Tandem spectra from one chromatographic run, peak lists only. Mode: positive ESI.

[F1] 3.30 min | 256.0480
{"moz": [142.0447, 172.0935, 183.0767, 198.0691, 199.0717, 210.1002, 216.0789, 219.0553, 238.0906, 238.1551], "rel_int": [59, 55, 31, 100, 59, 42, 66, 42, 63, 32]}

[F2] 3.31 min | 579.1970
{"moz": [274.1429, 305.0406, 433.1125, 479.1665, 480.1006, 483.0878, 518.1428, 518.2159, 538.3018, 561.2026], "rel_int": [62, 35, 57, 87, 100, 50, 43, 40, 51, 57]}

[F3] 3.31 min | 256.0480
{"moz": [165.9036, 181.0641, 183.0665, 198.0706, 210.1606, 213.0331, 214.0102, 216.0865, 230.0872, 242.0445], "rel_int": [31, 31, 58, 100, 31, 25, 31, 59, 25, 45]}

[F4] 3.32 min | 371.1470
{"moz": [143.0398, 198.0695, 213.1174, 257.1077, 258.1118, 268.1480, 312.1390, 325.1693, 327.1870, 343.1787], "rel_int": [34, 35, 24, 100, 13, 16, 35, 46, 33, 12]}

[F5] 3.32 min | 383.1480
{"moz": [225.1174, 228.0795, 269.1069, 270.1053, 280.1484, 324.1393, 337.1692, 338.1757, 339.1854, 341.1545], "rel_int": [33, 11, 100, 11, 21, 42, 63, 11, 40, 21]}

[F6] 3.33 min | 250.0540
{"moz": [188.0710, 232.0970, 233.1003, 234.1091], "rel_int": [4, 100, 13, 5]}

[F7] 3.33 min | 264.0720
{"moz": [188.0706, 232.0968, 233.1001], "rel_int": [4, 100, 13]}

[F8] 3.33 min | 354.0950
{"moz": [194.1181, 222.0945, 241.1126, 243.1681, 309.1797, 311.1927, 326.1264, 337.1589, 339.1180, 339.1959], "rel_int": [27, 30, 100, 22, 27, 71, 52, 32, 27, 36]}

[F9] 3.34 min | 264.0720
{"moz": [188.0724, 222.0400, 223.0209, 226.1086, 232.0964, 233.0966, 235.0812, 250.1086, 264.0706], "rel_int": [4, 3, 4, 3, 100, 11, 3, 11, 4]}

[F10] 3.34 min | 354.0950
{"moz": [95.0428, 194.1168, 222.0980, 254.1311, 275.1770, 296.1464, 311.1984, 321.1784, 327.1453, 339.0873], "rel_int": [33, 88, 100, 57, 34, 38, 55, 63, 35, 36]}

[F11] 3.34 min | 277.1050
{"moz": [138.0553, 166.0505, 176.0702, 201.0452, 222.0406, 222.0746, 232.0596, 250.0708, 251.0739, 260.0544], "rel_int": [29, 71, 21, 32, 43, 62, 28, 100, 19, 44]}

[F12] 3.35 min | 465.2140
{"moz": [86.0945, 136.0744, 188.0704, 194.1174, 221.0875, 249.1603, 289.1887, 307.2004, 401.2068, 433.1970], "rel_int": [28, 100, 43, 33, 26, 50, 23, 40, 26, 25]}

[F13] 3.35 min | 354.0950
{"moz": [194.1191, 222.1030, 243.1749, 286.0989, 311.1490, 321.1788, 327.1430, 336.1723, 338.0721, 338.1532], "rel_int": [100, 59, 97, 58, 61, 82, 54, 81, 56, 49]}

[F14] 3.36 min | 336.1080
{"moz": [136.0755, 137.0599, 147.0439, 179.0695, 230.1169, 258.1130, 276.1227, 290.1381, 291.1409, 318.1318], "rel_int": [9, 21, 7, 16, 19, 10, 9, 100, 18, 10]}

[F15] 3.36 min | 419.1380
{"moz": [194.1175, 243.0882, 359.1337, 377.1464, 378.1510, 383.1349, 385.1771, 401.1455, 402.1492, 403.1825], "rel_int": [9, 45, 11, 71, 17, 31, 9, 100, 23, 11]}

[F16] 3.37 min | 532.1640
{"moz": [215.1355, 379.0831, 416.1353, 417.1373, 458.1355, 476.1488, 504.1335, 504.1565, 515.1962, 516.1997], "rel_int": [22, 19, 100, 31, 26, 19, 26, 22, 21, 21]}

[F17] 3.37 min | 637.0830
{"moz": [126.0332, 241.1120, 265.1205, 344.1923, 346.1059, 396.1521, 449.1668, 563.2408, 572.3397, 621.0446], "rel_int": [71, 69, 69, 82, 72, 81, 99, 70, 84, 100]}

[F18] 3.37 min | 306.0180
{"moz": [168.0412, 196.0367, 205.0127, 222.0401, 223.0233, 232.0536, 234.0541, 278.0682, 280.0613, 288.0501], "rel_int": [74, 83, 54, 62, 47, 50, 42, 42, 100, 75]}

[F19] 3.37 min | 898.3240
{"moz": [86.0967, 185.1644, 391.0245, 486.1360, 504.1464, 514.1286, 532.1409, 533.1424, 574.1509, 592.1595], "rel_int": [9, 11, 10, 7, 14, 27, 100, 25, 12, 10]}

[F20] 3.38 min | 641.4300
{"moz": [70.0655, 125.0680, 145.0070, 284.1309, 346.1070, 378.0984, 397.1973, 415.2180, 416.2167, 454.0412], "rel_int": [11, 10, 14, 29, 11, 12, 25, 100, 18, 17]}

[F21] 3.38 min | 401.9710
{"moz": [120.0785, 188.0667, 227.0788, 243.0753, 268.0927, 288.1286, 337.2148, 338.2109, 367.2175, 385.2209], "rel_int": [38, 41, 46, 100, 52, 47, 92, 39, 37, 48]}

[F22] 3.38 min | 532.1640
{"moz": [335.0322, 391.0235, 392.1285, 458.1406, 476.1435, 486.1346, 504.1484, 514.1442, 514.2554, 515.2565], "rel_int": [31, 97, 25, 49, 43, 56, 71, 26, 100, 48]}

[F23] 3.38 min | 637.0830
{"moz": [194.0838, 262.1114, 322.0425, 476.1326, 504.1451, 514.1212, 532.1445, 574.1520, 593.1607, 621.2162], "rel_int": [20, 29, 23, 21, 23, 28, 100, 28, 32, 23]}

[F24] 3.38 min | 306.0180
{"moz": [222.0378, 223.0195, 224.1664, 233.0396, 242.1699, 265.0299, 268.1099, 280.0588, 288.1856, 289.0393], "rel_int": [42, 41, 43, 36, 48, 75, 100, 50, 46, 60]}

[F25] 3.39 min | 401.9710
{"moz": [120.0823, 184.0226, 232.1052, 243.0768, 266.0958, 302.0937, 321.0223, 326.1099, 327.1706, 337.2102], "rel_int": [61, 34, 48, 47, 37, 35, 54, 100, 45, 35]}

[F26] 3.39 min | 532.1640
{"moz": [335.0396, 391.0258, 430.1401, 458.1375, 476.1463, 486.1360, 504.1444, 514.1268, 514.2500, 515.2554], "rel_int": [26, 43, 24, 42, 50, 52, 100, 41, 67, 25]}

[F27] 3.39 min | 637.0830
{"moz": [197.1312, 213.1618, 346.1085, 413.2379, 419.1001, 514.1467, 529.0409, 532.1354, 536.1445, 577.0276], "rel_int": [47, 65, 98, 49, 49, 100, 44, 100, 71, 66]}

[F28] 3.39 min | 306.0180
{"moz": [196.0406, 205.0123, 205.0530, 222.0399, 233.0475, 260.2020, 265.0278, 268.1121, 288.0476, 292.1153], "rel_int": [14, 21, 22, 19, 15, 14, 62, 50, 19, 100]}

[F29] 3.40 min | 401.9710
{"moz": [172.0894, 214.1010, 232.1084, 266.0912, 272.1009, 294.0886, 298.1185, 321.0178, 326.1136, 372.1180], "rel_int": [26, 18, 44, 50, 21, 63, 22, 20, 100, 25]}

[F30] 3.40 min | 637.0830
{"moz": [166.0538, 189.0463, 346.1002, 367.1814, 450.2087, 531.0552, 575.0369, 602.1815, 620.2062, 622.2521], "rel_int": [53, 66, 100, 54, 74, 64, 51, 68, 71, 60]}

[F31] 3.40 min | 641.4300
{"moz": [70.0658, 86.0988, 188.0710, 256.1402, 302.1488, 336.0069, 360.1349, 476.1318, 544.1160, 605.0472], "rel_int": [24, 21, 26, 19, 100, 37, 17, 19, 21, 23]}

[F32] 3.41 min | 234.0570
{"moz": [162.0923, 189.0985, 190.0857, 192.0659, 192.1031, 206.0823, 206.1138, 206.1538, 207.1556, 216.1018], "rel_int": [14, 9, 80, 10, 13, 10, 38, 100, 21, 20]}

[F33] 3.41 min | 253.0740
{"moz": [234.1134, 235.1161], "rel_int": [100, 21]}

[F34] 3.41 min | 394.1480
{"moz": [127.0754, 136.0614, 185.0819, 202.1091, 203.1110, 262.1305, 263.1328], "rel_int": [6, 5, 9, 57, 6, 100, 15]}

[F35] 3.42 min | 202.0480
{"moz": [144.0457, 159.0670, 161.0714, 162.0540, 163.0581, 173.0646, 185.0815, 186.0845, 188.0729, 202.0472], "rel_int": [9, 11, 7, 100, 9, 8, 61, 8, 8, 5]}

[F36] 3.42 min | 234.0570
{"moz": [173.0548, 178.0802, 190.0871, 191.0809, 193.0054, 205.0906, 206.1546, 207.0666, 208.0737, 215.0771], "rel_int": [35, 30, 53, 30, 37, 30, 60, 100, 36, 41]}

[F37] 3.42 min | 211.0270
{"moz": [157.0649, 167.0617, 168.0592, 173.1051, 182.0840, 183.0776, 183.0868, 187.2103, 198.0627, 199.0749], "rel_int": [41, 45, 43, 41, 43, 57, 100, 42, 44, 43]}

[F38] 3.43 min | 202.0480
{"moz": [162.0552, 162.0773, 163.0570, 173.0621, 174.0643, 184.1299, 184.1396, 185.0779, 185.0895, 188.0750], "rel_int": [100, 31, 11, 10, 8, 9, 11, 16, 14, 9]}

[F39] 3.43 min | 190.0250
{"moz": [135.0411, 147.0478, 147.0643, 149.0152, 151.0536, 161.0602, 162.0552, 164.0689, 174.0703, 177.0429], "rel_int": [28, 39, 47, 34, 100, 37, 32, 38, 36, 36]}

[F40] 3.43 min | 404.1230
{"moz": [136.0747, 141.1286, 151.0754, 210.1102, 243.1704, 276.1826, 299.1370, 321.0187, 346.0851, 347.0085], "rel_int": [10, 27, 12, 15, 32, 100, 9, 17, 8, 9]}

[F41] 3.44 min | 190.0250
{"moz": [136.0752, 150.0428, 151.0517, 163.0624, 164.0595, 165.0583, 173.0587, 174.0512, 175.0371, 177.0433], "rel_int": [60, 64, 58, 100, 53, 49, 55, 38, 55, 38]}

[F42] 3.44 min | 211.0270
{"moz": [84.0416, 128.0540, 138.0310, 183.0261, 185.0948, 187.0731, 192.0089, 194.0287, 194.0809, 196.0986], "rel_int": [100, 53, 65, 53, 67, 82, 76, 87, 69, 57]}

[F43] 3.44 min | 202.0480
{"moz": [115.0536, 119.0464, 158.0953, 162.0554, 162.0763, 173.0586, 173.0905, 177.0497, 191.0486, 202.0520], "rel_int": [15, 14, 15, 54, 19, 20, 20, 19, 18, 100]}

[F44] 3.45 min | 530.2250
{"moz": [201.1018, 243.1113, 247.1059, 271.1059, 289.1183, 355.1245, 494.1891, 494.2073, 512.2015, 513.2051], "rel_int": [25, 30, 36, 94, 60, 26, 53, 19, 100, 32]}

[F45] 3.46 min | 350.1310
{"moz": [138.0550, 139.0582, 159.0930, 192.1016, 193.1049, 335.0884], "rel_int": [21, 3, 4, 100, 11, 3]}

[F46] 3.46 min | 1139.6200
{"moz": [352.1675, 395.0319, 545.2369, 597.5703, 613.1406, 769.7179, 846.2175, 857.7164, 968.3327, 1009.3398], "rel_int": [43, 39, 42, 47, 87, 42, 41, 100, 62, 96]}

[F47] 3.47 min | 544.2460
{"moz": [135.0433, 199.0895, 225.1045, 245.0954, 271.1105, 289.1208, 306.1331, 412.1498, 508.2093, 526.2220], "rel_int": [51, 58, 30, 89, 100, 22, 32, 30, 61, 38]}

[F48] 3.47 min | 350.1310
{"moz": [138.0553, 159.0858, 192.1020, 193.1040], "rel_int": [16, 3, 100, 15]}

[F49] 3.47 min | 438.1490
{"moz": [143.0399, 232.0542, 245.0862, 247.1021, 291.0927, 292.0948, 309.1029, 393.1387, 395.1544, 396.1555], "rel_int": [36, 10, 9, 24, 100, 13, 12, 44, 38, 9]}

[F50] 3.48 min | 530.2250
{"moz": [86.0956, 135.0423, 169.1348, 226.1516, 271.1101, 288.1239, 289.1179, 398.1917, 499.1632, 530.2178], "rel_int": [55, 47, 85, 45, 39, 35, 40, 39, 40, 100]}

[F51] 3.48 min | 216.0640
{"moz": [135.0309, 147.9968, 162.0403, 175.0079, 176.0146, 177.0096, 179.0020, 201.0763, 202.0783, 216.0629], "rel_int": [14, 15, 14, 67, 17, 48, 13, 100, 18, 22]}

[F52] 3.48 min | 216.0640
{"moz": [147.9967, 159.0656, 173.0799, 175.0090, 176.0152, 177.0087, 201.0516, 201.0772, 202.0752, 216.0605], "rel_int": [12, 12, 18, 95, 20, 56, 15, 100, 14, 11]}

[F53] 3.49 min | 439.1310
{"moz": [143.0398, 232.0548, 245.0869, 247.1022, 291.0924, 292.0945, 309.1016, 393.1386, 395.1546, 396.1588], "rel_int": [39, 11, 10, 27, 100, 16, 10, 42, 41, 9]}

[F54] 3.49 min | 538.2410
{"moz": [102.0922, 291.0490, 309.0586, 337.0552, 380.0949, 398.1074, 438.1388, 439.1413, 479.2323, 520.2193], "rel_int": [9, 7, 9, 30, 8, 11, 100, 23, 26, 7]}

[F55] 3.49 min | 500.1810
{"moz": [368.1354, 369.1391, 500.1769], "rel_int": [100, 20, 17]}

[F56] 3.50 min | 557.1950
{"moz": [294.0738, 296.0910, 326.1006, 354.0950, 382.0921, 400.1029, 440.0946, 521.1598, 539.1680, 540.1707], "rel_int": [8, 9, 8, 27, 23, 7, 8, 7, 100, 29]}

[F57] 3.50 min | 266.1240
{"moz": [150.0504, 151.0458, 166.1235, 168.1022, 222.1206, 232.1299, 234.1143, 248.0937, 248.1265, 252.1545], "rel_int": [19, 20, 100, 17, 16, 14, 25, 14, 11, 16]}

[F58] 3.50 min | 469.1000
{"moz": [86.0984, 136.0788, 218.0239, 282.1559, 311.1743, 358.1752, 369.2222, 369.2389, 411.2086, 451.1093], "rel_int": [22, 21, 24, 21, 29, 21, 25, 100, 22, 21]}

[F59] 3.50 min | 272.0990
{"moz": [151.0386, 226.1416, 227.0695, 229.0949, 231.1034, 246.1087, 254.0956, 255.0955, 257.0774, 272.0950], "rel_int": [4, 6, 9, 7, 5, 4, 100, 13, 6, 11]}

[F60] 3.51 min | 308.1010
{"moz": [191.0341, 222.0363, 223.0452, 224.0405, 267.1734, 268.0768, 277.0840, 290.0983, 292.0570, 293.1817], "rel_int": [68, 70, 99, 65, 100, 54, 80, 53, 66, 60]}

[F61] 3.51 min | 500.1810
{"moz": [86.0961, 125.0555, 158.0796, 176.0925, 211.1474, 289.1760, 311.1007, 368.1317, 369.1383, 500.1843], "rel_int": [10, 5, 11, 12, 5, 10, 6, 100, 27, 18]}

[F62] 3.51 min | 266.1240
{"moz": [136.0598, 166.1229, 173.0955, 210.1104, 220.1205, 234.1092, 249.0912, 250.1075, 250.1504, 251.0896], "rel_int": [97, 49, 100, 50, 66, 70, 51, 70, 59, 66]}

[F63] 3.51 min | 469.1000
{"moz": [219.1149, 283.1103, 369.2382, 422.1471, 444.1825, 451.1922, 451.2177, 452.0912, 453.1592, 455.1476], "rel_int": [59, 100, 45, 42, 32, 37, 35, 39, 37, 36]}

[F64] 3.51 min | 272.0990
{"moz": [142.0104, 206.0821, 210.1064, 227.0698, 228.0745, 231.1051, 254.0976, 256.0626, 256.1076, 257.0466], "rel_int": [6, 4, 5, 100, 18, 6, 45, 5, 3, 4]}

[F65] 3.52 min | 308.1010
{"moz": [204.0281, 205.0321, 222.0393, 223.0440, 224.0445, 251.0370, 261.1302, 279.0690, 289.0519, 290.0602], "rel_int": [9, 17, 44, 100, 14, 15, 17, 15, 23, 11]}

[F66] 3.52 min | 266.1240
{"moz": [166.0567, 167.0325, 224.0455, 225.1034, 234.1094, 248.0247, 249.0693, 250.1210, 250.1447, 251.0893], "rel_int": [54, 72, 54, 63, 61, 55, 100, 76, 80, 60]}

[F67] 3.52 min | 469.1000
{"moz": [120.0778, 219.1112, 222.0824, 266.1059, 277.1878, 283.1119, 370.0761, 406.2329, 437.1538, 452.1623], "rel_int": [63, 78, 57, 61, 53, 100, 48, 50, 50, 46]}

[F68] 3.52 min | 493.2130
{"moz": [173.1121, 271.1064, 284.1452, 309.1214, 321.0700, 433.2033, 436.1665, 447.1345, 450.1309, 477.2202], "rel_int": [64, 100, 63, 84, 63, 64, 78, 85, 79, 56]}

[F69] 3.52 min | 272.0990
{"moz": [190.0589, 227.0696, 228.0730, 229.0738, 239.0812, 254.0952, 256.0626, 256.1005], "rel_int": [3, 100, 20, 4, 3, 6, 7, 6]}

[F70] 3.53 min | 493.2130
{"moz": [225.1039, 271.1072, 335.1812, 337.1191, 359.1140, 450.1626, 451.1355, 463.0925, 478.1300, 478.1602], "rel_int": [50, 51, 40, 100, 60, 46, 49, 41, 46, 48]}

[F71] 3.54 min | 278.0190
{"moz": [166.0503, 201.0462, 204.0290, 222.0384, 222.0755, 232.0612, 233.0465, 250.0715, 260.0560, 262.1076], "rel_int": [45, 34, 68, 49, 100, 35, 23, 85, 68, 65]}

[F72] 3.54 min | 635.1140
{"moz": [70.0643, 135.0450, 169.1333, 197.1306, 378.2028, 408.0775, 411.1927, 448.1290, 521.0767, 617.2366], "rel_int": [47, 28, 100, 53, 75, 44, 29, 24, 36, 30]}

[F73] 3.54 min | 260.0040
{"moz": [138.0545, 176.0338, 194.0509, 204.0309, 222.0396, 223.0409, 232.0542, 232.0667, 242.0461, 245.0525], "rel_int": [6, 10, 7, 43, 100, 12, 7, 7, 8, 16]}

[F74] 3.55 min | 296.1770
{"moz": [235.0564, 250.0558, 254.0971, 255.0942, 256.0880, 278.0789, 278.2102, 280.1566, 281.0801, 284.0753], "rel_int": [25, 19, 100, 23, 23, 22, 25, 21, 18, 22]}

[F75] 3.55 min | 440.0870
{"moz": [231.9679, 259.9964, 266.0465, 287.9932, 331.9878, 341.9715, 357.9863, 359.9790, 401.0051, 402.0002], "rel_int": [13, 15, 100, 15, 15, 17, 14, 87, 36, 15]}

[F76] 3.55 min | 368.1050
{"moz": [297.1180, 307.1127, 308.1206, 325.1096, 325.1243, 326.1057, 326.1242, 350.2346, 352.0818, 353.1213], "rel_int": [14, 70, 24, 31, 100, 31, 27, 14, 15, 18]}

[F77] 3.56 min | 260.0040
{"moz": [180.0661, 204.0284, 217.0609, 221.0386, 221.0808, 222.0411, 243.0684, 243.1082, 244.0599, 245.0813], "rel_int": [19, 32, 23, 43, 32, 100, 29, 19, 20, 19]}

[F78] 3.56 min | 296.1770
{"moz": [155.0709, 235.0508, 254.0971, 256.0972, 264.0196, 278.2115, 279.0452, 280.0974, 282.0349, 284.0770], "rel_int": [19, 22, 100, 32, 28, 23, 60, 48, 23, 67]}

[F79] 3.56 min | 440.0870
{"moz": [86.0975, 266.0435, 284.1603, 285.1121, 331.9652, 343.1192, 359.9617, 359.9798, 383.1366, 401.9859], "rel_int": [31, 33, 35, 40, 67, 65, 37, 100, 45, 31]}

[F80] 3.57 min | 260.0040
{"moz": [175.0349, 186.0037, 204.0293, 220.1501, 222.0378, 232.0614, 242.0418, 243.0738, 245.0538, 246.0732], "rel_int": [30, 36, 50, 34, 100, 51, 51, 70, 36, 30]}

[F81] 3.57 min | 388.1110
{"moz": [86.0960, 120.0849, 199.1815, 236.0092, 348.0234, 351.0340, 369.0736, 370.0922, 371.1951, 388.1065], "rel_int": [76, 24, 64, 27, 36, 23, 29, 44, 32, 100]}

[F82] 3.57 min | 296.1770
{"moz": [85.0649, 155.0729, 168.1019, 235.0569, 254.0966, 279.0418, 280.0986, 281.0086, 281.1035, 284.0778], "rel_int": [8, 9, 11, 9, 38, 14, 100, 8, 19, 14]}

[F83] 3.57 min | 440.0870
{"moz": [238.0139, 251.0802, 331.9634, 343.1253, 359.9799, 360.9660, 361.9669, 381.1430, 383.1257, 422.1624], "rel_int": [48, 57, 65, 89, 100, 67, 52, 85, 53, 74]}

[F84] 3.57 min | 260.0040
{"moz": [204.0606, 216.0690, 221.0336, 222.0385, 225.0509, 232.1015, 243.0685, 244.0824, 245.0186, 246.0751], "rel_int": [37, 28, 31, 27, 27, 31, 100, 30, 60, 37]}

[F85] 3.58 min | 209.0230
{"moz": [105.0335, 148.0513, 149.0533, 154.0494, 166.0496, 167.0550, 176.0461, 193.0480, 194.0574, 195.0876], "rel_int": [14, 100, 14, 17, 11, 17, 50, 20, 39, 41]}

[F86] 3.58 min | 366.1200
{"moz": [180.0650, 210.0764, 323.0840, 325.1311, 334.1275, 340.1193, 341.0898, 349.1017, 350.0981, 351.0842], "rel_int": [73, 31, 32, 27, 100, 67, 29, 26, 39, 68]}

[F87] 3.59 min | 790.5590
{"moz": [86.0968, 185.1655, 213.1582, 213.1673, 263.1384, 284.1589, 379.2306, 492.3145, 510.3282, 511.3244], "rel_int": [29, 38, 46, 27, 100, 22, 31, 42, 61, 29]}

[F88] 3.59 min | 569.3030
{"moz": [113.0614, 114.0579, 208.1098, 225.1266, 226.1201, 243.1456, 285.1451, 397.2088, 398.2117, 415.2193], "rel_int": [77, 16, 11, 12, 21, 13, 17, 100, 20, 17]}

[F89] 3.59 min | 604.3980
{"moz": [86.0969, 261.1239, 263.0801, 290.0291, 373.0960, 374.0876, 378.0749, 416.0906, 418.1079, 433.1176], "rel_int": [43, 42, 68, 38, 55, 39, 52, 77, 100, 92]}

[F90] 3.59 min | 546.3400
{"moz": [70.0649, 155.0842, 183.1501, 214.0854, 495.2153, 516.1946, 528.2579, 528.2784, 529.2404, 529.2807], "rel_int": [35, 40, 80, 30, 36, 40, 36, 100, 48, 55]}

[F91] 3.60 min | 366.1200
{"moz": [111.1068, 136.1146, 224.1256, 248.0422, 349.0589, 349.0767, 350.0856, 351.0478, 351.0875, 366.1216], "rel_int": [42, 38, 35, 34, 41, 100, 55, 33, 46, 55]}

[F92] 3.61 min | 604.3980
{"moz": [263.0822, 388.0975, 415.1020, 416.0913, 418.1035, 435.1345, 435.1588, 461.1082, 587.1766, 587.1980], "rel_int": [80, 92, 74, 96, 100, 87, 93, 81, 73, 78]}

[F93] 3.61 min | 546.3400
{"moz": [120.0802, 155.0825, 171.1111, 183.1501, 415.2205, 469.1281, 528.2750, 529.2519, 529.2841, 530.2307], "rel_int": [19, 12, 17, 12, 13, 14, 100, 24, 13, 14]}

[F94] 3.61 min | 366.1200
{"moz": [271.0613, 283.0561, 309.0775, 313.0711, 321.0588, 321.0762, 322.0796, 349.0706, 350.0747, 366.1177], "rel_int": [17, 28, 15, 15, 18, 47, 16, 100, 21, 39]}

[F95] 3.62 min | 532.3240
{"moz": [86.0958, 90.0573, 137.0626, 159.0880, 194.0851, 307.1599, 469.1512, 473.1947, 486.3290, 514.2111], "rel_int": [98, 56, 59, 58, 72, 89, 58, 100, 76, 45]}

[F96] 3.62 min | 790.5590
{"moz": [109.0207, 120.0774, 137.0635, 306.0513, 307.1637, 376.0973, 550.2208, 593.2401, 597.8185, 732.1772], "rel_int": [43, 41, 38, 50, 39, 49, 44, 100, 47, 47]}

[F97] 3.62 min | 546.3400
{"moz": [70.0637, 86.0952, 120.0796, 171.1106, 183.1504, 205.0981, 263.1350, 303.1559, 528.2703, 531.2900], "rel_int": [65, 86, 67, 41, 69, 36, 83, 35, 100, 35]}

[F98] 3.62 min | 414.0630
{"moz": [113.0612, 225.1255, 243.0878, 285.0975, 357.1202, 375.1307, 376.1122, 386.0866, 397.2032, 399.1324], "rel_int": [22, 14, 43, 14, 64, 100, 11, 13, 18, 11]}

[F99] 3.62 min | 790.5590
{"moz": [70.0659, 135.0506, 189.0542, 318.1181, 353.2533, 358.1900, 430.1648, 556.1761, 593.2379, 648.1633], "rel_int": [47, 50, 69, 39, 44, 91, 47, 43, 100, 41]}

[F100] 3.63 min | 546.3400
{"moz": [70.0647, 86.0970, 120.0824, 155.0822, 159.0916, 183.1486, 301.1548, 357.1473, 495.1858, 546.3390], "rel_int": [74, 94, 71, 100, 76, 50, 98, 52, 62, 63]}

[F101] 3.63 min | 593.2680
{"moz": [216.7778, 361.1299, 450.1373, 473.1912, 498.0995, 533.2177, 534.2230, 575.2253, 576.1794, 577.1652], "rel_int": [7, 5, 9, 8, 17, 100, 28, 7, 6, 6]}

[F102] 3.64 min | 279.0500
{"moz": [115.0573, 198.1070, 201.0455, 202.0507, 222.1115, 233.1302, 236.0450, 240.0459, 242.0958, 262.1794], "rel_int": [10, 19, 94, 16, 13, 12, 14, 13, 30, 100]}

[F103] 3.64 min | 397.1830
{"moz": [113.0603, 192.1130, 208.1073, 243.1455, 351.2303, 380.1770, 381.1932, 381.2130, 381.2288, 382.0932], "rel_int": [78, 45, 76, 26, 24, 100, 30, 56, 27, 30]}

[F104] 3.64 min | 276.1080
{"moz": [109.0304, 123.0437, 124.0528, 125.0592, 201.0461, 216.0916, 216.1030, 220.1286, 248.1272, 262.1822], "rel_int": [20, 46, 45, 34, 100, 21, 67, 24, 44, 21]}

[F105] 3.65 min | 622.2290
{"moz": [86.0968, 155.0733, 282.1794, 288.1236, 313.0688, 457.1142, 475.1244, 476.1274, 579.3047, 591.2159], "rel_int": [57, 59, 55, 92, 66, 56, 100, 68, 68, 54]}

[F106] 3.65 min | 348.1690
{"moz": [247.1776, 276.1455, 287.2130, 288.0483, 288.2108, 304.1543, 307.1133, 329.2211, 330.1918, 334.0861], "rel_int": [17, 17, 78, 19, 27, 20, 14, 19, 20, 100]}

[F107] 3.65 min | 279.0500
{"moz": [198.1032, 201.0464, 202.0504, 218.1051, 237.0326, 242.0987, 251.0628, 260.1016, 262.1790, 264.0798], "rel_int": [10, 100, 12, 11, 10, 11, 11, 12, 10, 11]}

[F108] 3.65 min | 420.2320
{"moz": [86.0963, 169.1327, 180.1046, 233.1297, 261.1314, 390.1118, 391.1243, 401.1834, 402.1360, 406.2615], "rel_int": [20, 83, 38, 100, 29, 22, 22, 23, 22, 19]}

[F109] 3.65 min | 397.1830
{"moz": [113.0601, 208.1104, 212.0771, 235.1402, 243.1438, 256.0992, 282.0822, 369.0959, 381.2160, 397.1883], "rel_int": [23, 24, 18, 16, 22, 100, 37, 24, 17, 62]}

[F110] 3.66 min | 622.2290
{"moz": [86.0973, 120.0796, 126.1065, 197.1258, 284.1242, 408.0834, 525.1534, 526.1528, 591.2463, 604.1911], "rel_int": [100, 60, 57, 48, 49, 64, 69, 74, 49, 62]}

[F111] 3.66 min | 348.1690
{"moz": [224.1636, 242.1763, 287.2112, 288.1797, 307.1133, 309.0625, 330.1881, 334.0696, 334.0885, 334.1278], "rel_int": [34, 65, 43, 43, 48, 30, 100, 32, 98, 32]}

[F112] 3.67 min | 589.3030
{"moz": [70.0656, 129.0660, 159.0899, 187.0861, 188.0696, 205.0966, 260.1386, 302.1501, 303.1505], "rel_int": [10, 3, 4, 4, 13, 10, 10, 100, 20]}

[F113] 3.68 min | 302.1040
{"moz": [170.0582, 188.0698, 205.0961, 222.0399, 285.0786, 286.0326, 287.1389, 288.0514, 288.1239, 302.1040], "rel_int": [27, 97, 27, 42, 46, 43, 30, 30, 100, 57]}

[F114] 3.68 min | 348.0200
{"moz": [246.1755, 255.1127, 273.1186, 276.1467, 287.1373, 287.2127, 288.1364, 288.2157, 330.1937, 331.0727], "rel_int": [22, 26, 21, 17, 58, 100, 19, 36, 26, 21]}

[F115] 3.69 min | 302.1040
{"moz": [158.0592, 160.0766, 188.0698, 222.0387, 243.1017, 257.1643, 270.1140, 287.0690, 288.1193, 302.1012], "rel_int": [33, 16, 21, 27, 49, 38, 29, 19, 100, 52]}

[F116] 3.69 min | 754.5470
{"moz": [269.1143, 283.1767, 284.1325, 301.1584, 415.2331, 416.2285, 483.2737, 542.2682, 714.2007, 737.2715], "rel_int": [34, 28, 72, 28, 100, 49, 29, 45, 32, 33]}

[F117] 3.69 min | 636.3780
{"moz": [70.0648, 180.0979, 199.1804, 233.1378, 261.1203, 262.1137, 263.1360, 374.2046, 446.2859, 521.0795], "rel_int": [71, 86, 68, 62, 84, 100, 87, 77, 61, 62]}

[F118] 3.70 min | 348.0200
{"moz": [232.0943, 244.1212, 247.1437, 267.1376, 294.1057, 304.0851, 329.2009, 330.1846, 332.1125, 333.0827], "rel_int": [45, 23, 21, 22, 24, 24, 26, 32, 100, 27]}

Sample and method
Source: Lecanicillium psalliotae
Acquired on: Xevo TQ MS
Medium: oats
Strain: H35
Title: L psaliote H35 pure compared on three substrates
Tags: Hyperparasite fungi
